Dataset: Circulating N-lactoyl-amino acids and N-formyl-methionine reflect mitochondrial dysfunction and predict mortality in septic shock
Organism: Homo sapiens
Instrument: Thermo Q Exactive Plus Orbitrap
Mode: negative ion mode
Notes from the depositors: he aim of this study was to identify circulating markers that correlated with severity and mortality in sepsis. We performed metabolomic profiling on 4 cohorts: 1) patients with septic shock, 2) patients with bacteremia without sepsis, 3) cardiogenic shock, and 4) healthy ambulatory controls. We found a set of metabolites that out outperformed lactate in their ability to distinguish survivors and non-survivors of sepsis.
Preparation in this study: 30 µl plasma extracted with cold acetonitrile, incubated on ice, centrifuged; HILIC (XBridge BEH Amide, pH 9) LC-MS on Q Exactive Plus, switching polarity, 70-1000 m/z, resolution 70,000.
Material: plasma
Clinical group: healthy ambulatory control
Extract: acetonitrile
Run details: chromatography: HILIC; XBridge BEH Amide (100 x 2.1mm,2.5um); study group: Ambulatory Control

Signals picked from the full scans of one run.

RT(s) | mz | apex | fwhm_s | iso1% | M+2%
87 | 249.186 | 6.1e5 | 4 | - | -
87 | 312.823 | 6.1e5 | 14 | - | -
87 | 146.025 | 4.1e5 | 5 | - | -
87 | 293.213 | 4.1e5 | 6 | 18 | -
87 | 155.062 | 3.2e5 | 5 | - | -
87 | 574.456 | 3.1e5 | 9 | - | -
87 | 94.030 | 2.5e5 | 5 | - | -
87 | 223.029 | 2.5e5 | 5 | - | -
87 | 247.171 | 2.2e5 | 4 | - | -
87 | 583.257 | 1.8e5 | 4 | - | -
87 | 235.134 | 1.7e5 | 6 | - | -
87 | 291.125 | 1.4e5 | 5 | - | -
87 | 232.059 | 1.4e5 | 5 | - | -
87 | 190.051 | 1.2e5 | 5 | - | -
87 | 179.083 | 1.1e5 | 5 | - | -
87 | 337.238 | 1.1e5 | 6 | - | -
87 | 319.228 | 1.1e5 | 6 | - | -
87 | 501.396 | 1.1e5 | 7 | - | -
87 | 150.056 | 9.7e4 | 20 | - | -
87 | 74.025 | 9.5e4 | 17 | - | -
87 | 159.058 | 9.5e4 | 5 | - | -
87 | 160.040 | 8.7e4 | 11 | - | -
87 | 321.244 | 8.5e4 | 5 | - | -
87 | 499.380 | 6.9e4 | 8 | - | -
87 | 80.917 | 6.8e4 | 6 | - | -
87 | 265.075 | 5.3e4 | 19 | - | -
89 | 267.197 | 5.8e5 | 7 | 16 | -
89 | 185.155 | 5.6e5 | 5 | - | -
89 | 183.103 | 2.9e5 | 6 | - | -
89 | 130.066 | 2.0e5 | 6 | - | -
89 | 419.208 | 2.0e5 | 5 | - | -
89 | 225.060 | 2.0e5 | 5 | - | -
89 | 146.061 | 1.9e5 | 5 | - | -
89 | 225.070 | 1.8e5 | 6 | - | -
89 | 329.176 | 1.7e5 | 6 | - | -
89 | 431.317 | 1.6e5 | 13 | - | -
89 | 313.079 | 1.1e5 | 11 | - | -
89 | 219.139 | 9.4e4 | 5 | - | -
89 | 345.244 | 9.2e4 | 6 | - | -
89 | 209.155 | 8.0e4 | 5 | - | -
89 | 291.197 | 7.9e4 | 6 | - | -
89 | 108.046 | 6.4e4 | 6 | - | -
89 | 301.239 | 5.5e4 | 6 | - | -
90 | 87.045 | 5.9e5 | 15 | - | -
90 | 212.075 | 3.7e5 | 111 | 14 | -
90 | 892.608 | 2.7e5 | 5 | 58 | -
90 | 149.134 | 2.6e5 | 6 | - | -
90 | 257.046 | 1.9e5 | 7 | - | -
90 | 265.181 | 1.7e5 | 7 | - | -
90 | 852.614 | 1.6e5 | 6 | - | -
90 | 890.591 | 1.1e5 | 5 | - | -
90 | 850.598 | 1.0e5 | 5 | - | -
90 | 849.576 | 1.0e5 | 6 | - | -
90 | 163.113 | 9.8e4 | 7 | - | -
90 | 338.270 | 9.3e4 | 5 | - | -
90 | 242.140 | 8.3e4 | 6 | - | -
90 | 176.072 | 7.0e4 | 15 | - | -
90 | 165.128 | 5.5e4 | 6 | - | -
91 | 575.469 | 4.9e5 | 9 | 39 | -
91 | 421.224 | 4.9e5 | 7 | 28 | -
91 | 838.561 | 4.6e5 | 7 | 49 | -
91 | 309.171 | 2.6e5 | 7 | - | -
91 | 209.119 | 2.3e5 | 7 | - | -
91 | 577.485 | 2.0e5 | 9 | 38 | -
91 | 93.035 | 2.0e5 | 7 | - | -
91 | 378.193 | 1.9e5 | 5 | - | -
91 | 571.437 | 1.6e5 | 9 | 49 | -
91 | 287.223 | 1.2e5 | 9 | - | -
91 | 227.166 | 1.0e5 | 9 | - | -
91 | 312.255 | 1.0e5 | 6 | - | -
91 | 148.062 | 9.7e4 | 6 | - | -
91 | 826.596 | 9.4e4 | 6 | - | -
91 | 549.453 | 8.4e4 | 8 | - | -
91 | 331.192 | 8.2e4 | 6 | - | -
91 | 269.140 | 8.1e4 | 7 | - | -
91 | 203.035 | 7.6e4 | 7 | - | -
91 | 847.560 | 7.1e4 | 6 | - | -
91 | 196.025 | 7.0e4 | 5 | - | -
91 | 895.625 | 5.4e4 | 5 | - | -
91 | 195.067 | 5.0e4 | 12 | - | -
91 | 347.260 | 5.0e4 | 7 | - | -
92 | 746.514 | 4.7e5 | 6 | 53 | -
92 | 823.562 | 3.1e5 | 8 | - | -
92 | 165.067 | 2.7e5 | 7 | - | -
92 | 774.545 | 2.6e5 | 6 | 43 | -
92 | 589.448 | 2.5e5 | 8 | 45 | -
92 | 191.108 | 2.5e5 | 12 | - | -
92 | 473.364 | 2.5e5 | 8 | 33 | -
92 | 772.529 | 2.2e5 | 6 | 51 | -
92 | 825.578 | 2.1e5 | 9 | - | -
92 | 519.406 | 2.0e5 | 9 | 36 | -
92 | 220.147 | 1.9e5 | 6 | - | -
92 | 144.992 | 1.8e5 | 7 | - | -
92 | 173.072 | 1.5e5 | 9 | - | -
92 | 237.077 | 1.4e5 | 7 | - | -
92 | 720.498 | 1.3e5 | 5 | - | -
92 | 447.350 | 1.2e5 | 7 | - | -
92 | 776.560 | 1.2e5 | 5 | - | -
92 | 207.103 | 9.6e4 | 9 | - | -
92 | 93.401 | 8.9e4 | 7 | - | -
92 | 368.281 | 7.9e4 | 5 | - | -
92 | 421.333 | 7.3e4 | 5 | - | -
92 | 152.986 | 6.7e4 | 5 | - | -
92 | 125.025 | 6.6e4 | 12 | - | -
92 | 310.239 | 5.9e4 | 5 | - | -
92 | 112.041 | 5.8e4 | 14 | - | -
92 | 229.087 | 5.8e4 | 5 | - | -
92 | 195.114 | 5.3e4 | 7 | - | -
92 | 432.321 | 5.1e4 | 12 | - | -
92 | 93.625 | 4.4e4 | 5 | - | -
92 | 93.512 | 4.3e4 | 5 | - | -
93 | 750.545 | 6.0e5 | 6 | 45 | 14
93 | 155.072 | 5.9e5 | 8 | 9 | -
93 | 766.540 | 4.4e5 | 6 | 50 | 16
93 | 738.509 | 3.7e5 | 6 | 57 | -
93 | 762.509 | 3.5e5 | 5 | 42 | -
93 | 814.562 | 3.3e5 | 6 | 50 | -
93 | 517.390 | 3.1e5 | 7 | 34 | -
93 | 764.523 | 2.6e5 | 6 | 56 | -
93 | 724.529 | 2.6e5 | 5 | 48 | -
93 | 147.118 | 2.2e5 | 7 | - | -
93 | 171.012 | 1.7e5 | 7 | - | -
93 | 443.317 | 1.6e5 | 7 | - | -
93 | 219.067 | 1.6e5 | 7 | - | -
93 | 135.057 | 1.2e5 | 11 | - | -
93 | 545.422 | 1.1e5 | 7 | - | -
93 | 521.422 | 9.1e4 | 7 | - | -
93 | 385.169 | 9.0e4 | 12 | - | -
93 | 565.448 | 8.8e4 | 8 | - | -
93 | 567.464 | 8.7e4 | 6 | - | -
93 | 547.438 | 8.5e4 | 8 | - | -
93 | 181.051 | 8.1e4 | 11 | - | -
93 | 257.213 | 7.7e4 | 9 | - | -
93 | 214.088 | 6.8e4 | 6 | - | -
93 | 285.208 | 5.4e4 | 12 | - | -
93 | 433.333 | 5.2e4 | 7 | - | -
93 | 140.035 | 3.9e4 | 6 | - | -
94 | 799.562 | 6.3e5 | 7 | 45 | -
94 | 225.125 | 3.9e5 | 6 | - | -
94 | 742.540 | 3.1e5 | 5 | - | -
94 | 284.224 | 2.9e5 | 6 | - | -
94 | 827.595 | 2.3e5 | 9 | 31 | -
94 | 790.564 | 2.2e5 | 6 | 49 | 20
94 | 740.524 | 2.1e5 | 5 | - | -
94 | 90.734 | 2.0e5 | 6 | - | -
94 | 698.514 | 1.6e5 | 5 | - | -
94 | 491.375 | 1.4e5 | 9 | - | -
94 | 726.545 | 1.4e5 | 5 | - | -
94 | 342.265 | 1.4e5 | 5 | - | -
94 | 467.375 | 1.3e5 | 6 | - | -
94 | 539.433 | 1.2e5 | 6 | 32 | -
94 | 788.548 | 1.1e5 | 5 | - | -
94 | 419.317 | 1.1e5 | 6 | - | -
94 | 802.560 | 1.1e5 | 7 | 59 | -
94 | 515.375 | 9.8e4 | 6 | - | -
94 | 830.591 | 8.9e4 | 7 | 46 | -
94 | 90.845 | 8.7e4 | 8 | - | -
94 | 591.391 | 8.7e4 | 5 | - | -
94 | 181.124 | 8.6e4 | 8 | - | -
94 | 228.124 | 7.7e4 | 5 | - | -
94 | 493.391 | 7.4e4 | 8 | - | -
94 | 417.302 | 7.2e4 | 7 | - | -
94 | 489.323 | 6.0e4 | 5 | - | -
94 | 93.849 | 5.5e4 | 8 | - | -
94 | 152.036 | 5.1e4 | 20 | - | -
94 | 607.459 | 5.1e4 | 6 | - | -
94 | 804.576 | 4.2e4 | 7 | - | -
94 | 797.546 | 3.8e4 | 5 | - | -
96 | 223.061 | 4.3e5 | 6 | - | -
96 | 279.615 | 4.1e5 | 6 | 28 | -
96 | 246.075 | 3.6e5 | 6 | 30 | -
96 | 315.254 | 2.1e5 | 5 | - | -
96 | 249.114 | 2.0e5 | 4 | - | -
96 | 489.359 | 1.8e5 | 9 | 41 | -
96 | 313.239 | 1.6e5 | 7 | - | -
96 | 463.344 | 1.4e5 | 8 | 30 | -
96 | 465.359 | 1.1e5 | 8 | - | -
96 | 156.013 | 9.8e4 | 113 | - | -
96 | 387.185 | 7.2e4 | 5 | - | -
96 | 609.474 | 7.1e4 | 6 | - | -
96 | 195.103 | 6.8e4 | 7 | - | -
96 | 313.120 | 6.4e4 | 11 | - | -
96 | 613.505 | 6.1e4 | 5 | - | -
96 | 90.010 | 6.0e4 | 73 | - | -
96 | 818.556 | 5.9e4 | 8 | - | -
96 | 563.432 | 5.9e4 | 6 | - | -
96 | 389.270 | 5.6e4 | 6 | - | -
96 | 439.344 | 5.6e4 | 8 | - | -
96 | 108.022 | 5.5e4 | 5 | - | -
96 | 194.045 | 5.4e4 | 7 | - | -
96 | 487.344 | 5.1e4 | 7 | - | -
96 | 820.566 | 3.5e4 | 8 | - | -
97 | 89.025 | 5.7e5 | 14 | - | -
97 | 211.134 | 5.2e5 | 6 | - | -
97 | 221.082 | 5.0e5 | 5 | - | -
97 | 181.087 | 4.8e5 | 5 | - | -
97 | 183.103 | 4.7e5 | 6 | - | -
97 | 163.040 | 4.6e5 | 4 | - | -
97 | 253.145 | 4.6e5 | 5 | 13 | -
97 | 509.289 | 4.5e5 | 5 | 32 | -
97 | 537.417 | 4.4e5 | 6 | 33 | -
97 | 121.102 | 4.3e5 | 5 | - | -
97 | 325.202 | 3.9e5 | 5 | 18 | -
97 | 151.040 | 3.6e5 | 5 | - | -
97 | 163.077 | 3.5e5 | 9 | - | -
97 | 155.108 | 3.3e5 | 6 | - | -
97 | 535.401 | 2.0e5 | 6 | 40 | -
97 | 195.078 | 1.9e5 | 5 | - | -
97 | 137.097 | 1.7e5 | 4 | - | -
97 | 128.035 | 1.6e5 | 12 | - | -
97 | 199.134 | 1.6e5 | 6 | - | -
97 | 327.218 | 1.4e5 | 5 | - | -
97 | 311.223 | 1.4e5 | 13 | - | -
97 | 461.328 | 1.2e5 | 8 | - | -
97 | 397.156 | 1.2e5 | 5 | - | -
97 | 251.129 | 1.1e5 | 5 | - | -
97 | 509.385 | 1.1e5 | 6 | - | -
97 | 199.098 | 1.1e5 | 5 | - | -
97 | 361.179 | 1.0e5 | 5 | - | -
97 | 433.132 | 1.0e5 | 5 | - | -
97 | 82.954 | 1.0e5 | 6 | - | -
97 | 179.072 | 8.8e4 | 9 | - | -
97 | 533.385 | 7.4e4 | 7 | - | -
97 | 203.997 | 7.4e4 | 6 | - | -
97 | 507.370 | 7.0e4 | 7 | - | -
97 | 193.051 | 6.9e4 | 5 | - | -
97 | 437.328 | 6.3e4 | 5 | - | -
97 | 217.062 | 5.6e4 | 8 | - | -
97 | 209.093 | 5.5e4 | 8 | - | -
97 | 267.091 | 5.3e4 | 24 | - | -
97 | 134.061 | 4.7e4 | 6 | - | -
97 | 168.067 | 3.7e4 | 17 | - | -
98 | 761.582 | 5.2e5 | 7 | 47 | -
98 | 759.566 | 4.7e5 | 6 | 46 | -
98 | 857.519 | 3.2e5 | 5 | - | -
98 | 507.273 | 2.7e5 | 5 | - | -
98 | 861.551 | 2.0e5 | 5 | - | -
98 | 733.551 | 1.8e5 | 5 | - | -
98 | 205.051 | 1.5e5 | 7 | - | -
98 | 138.056 | 8.8e4 | 8 | - | -
98 | 197.049 | 7.7e4 | 11 | - | -
98 | 122.025 | 7.5e4 | 17 | - | -
98 | 219.078 | 6.7e4 | 8 | - | -
98 | 149.024 | 5.6e4 | 5 | - | -
98 | 153.092 | 4.7e4 | 7 | - | -
98 | 193.087 | 3.9e4 | 7 | - | -
98 | 145.041 | 3.8e4 | 6 | - | -
99 | 85.030 | 2.3e5 | 17 | - | -
99 | 498.290 | 2.0e5 | 6 | - | -
99 | 385.239 | 1.6e5 | 7 | - | -
99 | 787.597 | 1.5e5 | 5 | - | -
99 | 136.892 | 1.3e5 | 18 | - | -
99 | 197.082 | 8.6e4 | 11 | - | -
99 | 747.566 | 6.9e4 | 6 | - | -
99 | 744.567 | 6.3e4 | 6 | - | -
99 | 329.234 | 5.5e4 | 7 | - | -
99 | 135.895 | 5.0e4 | 6 | - | -
99 | 886.618 | 4.7e4 | 5 | - | -
99 | 789.612 | 4.4e4 | 18 | - | -
99 | 424.199 | 4.3e4 | 7 | - | -
99 | 178.051 | 3.8e4 | 16 | - | -
99 | 189.056 | 3.7e4 | 6 | - | -
99 | 829.607 | 3.6e4 | 7 | - | -
99 | 136.052 | 3.2e4 | 30 | - | -
100 | 211.059 | 2.9e5 | 14 | 12 | -
100 | 263.129 | 2.9e5 | 7 | 16 | -
100 | 281.101 | 1.1e5 | 6 | - | -
100 | 439.374 | 7.0e4 | 5 | - | -
100 | 819.556 | 5.7e4 | 11 | - | -
100 | 448.235 | 3.8e4 | 12 | - | -
100 | 85.066 | 3.3e4 | 12 | - | -
100 | 113.061 | 2.9e4 | 5 | - | -
102 | 222.114 | 1.5e5 | 6 | - | -
102 | 247.083 | 8.0e4 | 9 | - | -
102 | 214.034 | 7.6e4 | 11 | - | -
102 | 181.062 | 3.6e4 | 14 | - | -
102 | 77.015 | 3.3e4 | 23 | - | -
102 | 202.088 | 3.3e4 | 12 | - | -
102 | 84.029 | 2.7e4 | 13 | - | -
103 | 177.041 | 4.0e5 | 11 | - | -
103 | 626.347 | 2.8e5 | 6 | 41 | -
103 | 585.354 | 2.8e5 | 6 | 28 | 46
103 | 129.104 | 2.1e5 | 8 | - | -
103 | 584.358 | 2.0e5 | 6 | - | -
103 | 538.352 | 1.9e5 | 6 | 32 | -
103 | 652.421 | 1.9e5 | 6 | 32 | -
103 | 628.363 | 1.5e5 | 5 | 23 | -
103 | 464.314 | 7.1e4 | 5 | - | -
103 | 608.393 | 4.6e4 | 5 | - | -
103 | 129.067 | 4.6e4 | 6 | - | -
103 | 253.135 | 4.6e4 | 6 | - | -
103 | 672.391 | 4.4e4 | 6 | - | -
103 | 110.976 | 4.3e4 | 8 | - | -
103 | 297.125 | 3.6e4 | 19 | - | -
103 | 209.082 | 3.6e4 | 13 | - | -
104 | 90.019 | 3.8e5 | 4 | - | -
104 | 585.332 | 2.4e5 | 6 | 30 | -
104 | 583.338 | 1.6e5 | 6 | - | -
104 | 508.340 | 1.3e5 | 5 | - | -
104 | 487.328 | 1.2e5 | 6 | - | -
104 | 650.405 | 1.2e5 | 7 | - | -
104 | 462.300 | 8.1e4 | 5 | - | -
104 | 605.323 | 7.5e4 | 5 | - | -
104 | 161.914 | 6.1e4 | 8 | - | -
104 | 481.282 | 4.3e4 | 6 | - | -
105 | 568.363 | 2.7e5 | 7 | 39 | -
105 | 600.331 | 1.6e5 | 6 | - | -
105 | 506.325 | 9.7e4 | 5 | - | -
105 | 436.284 | 9.0e4 | 6 | - | -
105 | 566.347 | 7.9e4 | 7 | - | -
105 | 528.310 | 7.0e4 | 7 | 28 | -
106 | 581.321 | 2.0e5 | 7 | 27 | -
106 | 580.326 | 1.7e5 | 8 | - | -
106 | 504.309 | 1.4e5 | 7 | - | -
106 | 449.255 | 6.0e4 | 6 | - | -
106 | 300.200 | 5.9e4 | 6 | - | -
106 | 78.959 | 5.0e4 | 7 | - | -
106 | 433.236 | 4.1e4 | 5 | - | -
106 | 128.045 | 2.8e4 | 50 | - | -
106 | 871.691 | 2.8e4 | 9 | - | -
107 | 624.389 | 6.0e5 | 5 | 32 | 5
107 | 556.326 | 5.9e5 | 8 | - | -
107 | 524.279 | 5.2e5 | 6 | 32 | -
107 | 557.322 | 5.0e5 | 6 | 28 | -
107 | 648.389 | 2.2e5 | 6 | 29 | -
107 | 576.331 | 1.8e5 | 6 | 28 | -
107 | 526.295 | 1.6e5 | 6 | 25 | -
107 | 113.036 | 1.3e5 | 17 | - | -
107 | 409.236 | 1.0e5 | 8 | - | -
107 | 564.331 | 8.8e4 | 6 | - | -
107 | 566.385 | 6.8e4 | 5 | - | -
107 | 128.072 | 5.4e4 | 18 | - | -
107 | 869.675 | 4.3e4 | 25 | 65 | -
107 | 328.162 | 4.3e4 | 8 | - | -
107 | 138.589 | 3.5e4 | 5 | - | -
107 | 169.018 | 3.1e4 | 11 | - | -
107 | 531.306 | 2.6e4 | 21 | - | -
107 | 241.083 | 2.4e4 | 7 | - | -
107 | 143.991 | 2.3e4 | 19 | - | -
109 | 552.331 | 5.5e5 | 7 | 33 | -
109 | 540.331 | 2.6e5 | 8 | 34 | -
109 | 502.296 | 1.4e5 | 7 | 39 | -
109 | 540.366 | 9.6e4 | 6 | - | -
109 | 156.964 | 9.2e4 | 12 | - | -
109 | 535.316 | 7.7e4 | 7 | - | -
109 | 263.023 | 4.9e4 | 12 | - | -
109 | 191.056 | 4.7e4 | 11 | - | -
109 | 843.659 | 3.5e4 | 16 | - | -
109 | 435.252 | 3.5e4 | 41 | - | -
109 | 125.025 | 2.4e4 | 27 | - | -
110 | 478.295 | 5.8e5 | 7 | 34 | -
110 | 134.895 | 4.2e5 | 8 | - | -
110 | 129.031 | 3.6e5 | 8 | - | -
110 | 759.566 | 1.9e5 | 7 | 48 | -
110 | 885.550 | 1.4e5 | 7 | - | -
110 | 498.290 | 9.9e4 | 12 | 30 | -
110 | 733.550 | 9.7e4 | 6 | - | -
110 | 200.093 | 7.5e4 | 22 | - | -
110 | 164.036 | 5.1e4 | 16 | - | -
110 | 153.020 | 4.1e4 | 18 | - | -
110 | 180.055 | 3.1e4 | 7 | - | -
110 | 109.030 | 2.9e4 | 24 | - | -
110 | 156.103 | 2.8e4 | 18 | - | -
110 | 180.067 | 2.6e4 | 19 | - | -
111 | 117.030 | 4.0e5 | 11 | - | -
111 | 149.061 | 2.4e5 | 17 | 10 | -
111 | 394.057 | 1.5e5 | 11 | 15 | -
111 | 222.114 | 1.1e5 | 13 | - | -
111 | 498.263 | 8.4e4 | 7 | - | -
111 | 129.009 | 8.3e4 | 7 | - | -
111 | 187.098 | 5.8e4 | 17 | - | -
111 | 861.550 | 4.9e4 | 6 | - | -
111 | 169.048 | 4.9e4 | 8 | - | -
111 | 857.519 | 4.4e4 | 7 | - | -
111 | 89.014 | 2.4e4 | 6 | - | -
111 | 89.016 | 2.4e4 | 5 | - | -
111 | 463.307 | 2.3e4 | 17 | - | -
112 | 452.279 | 3.7e5 | 7 | 23 | -
112 | 171.103 | 1.7e5 | 23 | - | -
112 | 331.061 | 1.3e5 | 11 | - | -
112 | 167.046 | 5.1e4 | 11 | - | -
112 | 239.129 | 5.0e4 | 13 | - | -
112 | 434.292 | 3.8e4 | 28 | - | -
112 | 833.519 | 3.7e4 | 7 | - | -
112 | 387.255 | 2.3e4 | 12 | - | -
113 | 115.043 | 3.0e5 | 6 | - | -
113 | 133.992 | 1.4e5 | 11 | - | -
113 | 213.044 | 1.1e5 | 10 | - | -
113 | 115.045 | 9.4e4 | 4 | - | -
113 | 175.985 | 7.0e4 | 12 | - | -
113 | 172.088 | 7.0e4 | 15 | - | -
113 | 199.019 | 5.3e4 | 10 | - | -
113 | 474.263 | 5.1e4 | 9 | - | -
113 | 133.051 | 4.2e4 | 10 | - | -
113 | 202.996 | 4.1e4 | 12 | - | -
113 | 206.997 | 3.2e4 | 12 | - | -
115 | 222.992 | 1.9e5 | 11 | - | -
115 | 211.084 | 1.5e5 | 12 | - | -
115 | 268.998 | 8.7e4 | 11 | - | -
115 | 216.078 | 8.6e4 | 15 | - | -
